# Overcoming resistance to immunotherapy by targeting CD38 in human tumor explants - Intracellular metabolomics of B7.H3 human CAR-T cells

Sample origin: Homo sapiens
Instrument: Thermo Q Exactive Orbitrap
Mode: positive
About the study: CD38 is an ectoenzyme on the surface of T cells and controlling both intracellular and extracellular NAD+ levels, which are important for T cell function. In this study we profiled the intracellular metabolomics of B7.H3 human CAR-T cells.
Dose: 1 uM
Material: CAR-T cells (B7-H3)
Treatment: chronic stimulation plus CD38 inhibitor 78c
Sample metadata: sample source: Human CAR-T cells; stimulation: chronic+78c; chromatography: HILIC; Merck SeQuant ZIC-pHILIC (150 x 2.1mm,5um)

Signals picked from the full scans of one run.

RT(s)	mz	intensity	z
1075	234.934	4.9e5	-
1075	865.287	4.6e5	-
1075	209.973	4.2e5	-
1075	340.899	4.0e5	-
1075	728.322	3.2e5	-
1075	70.316	3.0e5	-
1075	302.905	2.9e5	-
1075	274.787	2.9e5	-
1075	421.871	2.5e5	-
1077	212.033	9.1e5	-
1077	802.784	7.6e5	-
1077	320.904	6.3e5	-
1077	104.008	5.2e5	-
1077	855.766	4.7e5	-
1077	645.812	4.7e5	-
1078	817.720	2.6e5	-
1079	466.842	8.7e5	-
1081	128.970	7.6e5	-
1081	711.757	5.7e5	-
1081	128.926	2.4e5	-
1082	128.993	1.2e6	-
1082	168.939	4.9e5	-
1083	128.938	8.8e5	-
1083	128.972	3.1e5	-
1084	202.922	3.3e5	-
1084	897.759	2.8e5	-
1084	186.944	2.6e5	-
1086	128.950	2.0e6	-
1086	234.077	2.0e6	-
1086	286.928	2.7e5	-
1088	128.916	6.3e5	-
1089	128.993	7.2e5	-
1090	140.972	6.3e5	-
1090	180.964	5.2e5	-
1090	484.896	3.0e5	-
1094	200.201	6.5e5	-
1096	130.159	2.3e6	-
1096	184.920	2.1e6	-
1096	356.856	1.7e6	1
1096	396.849	1.2e6	-
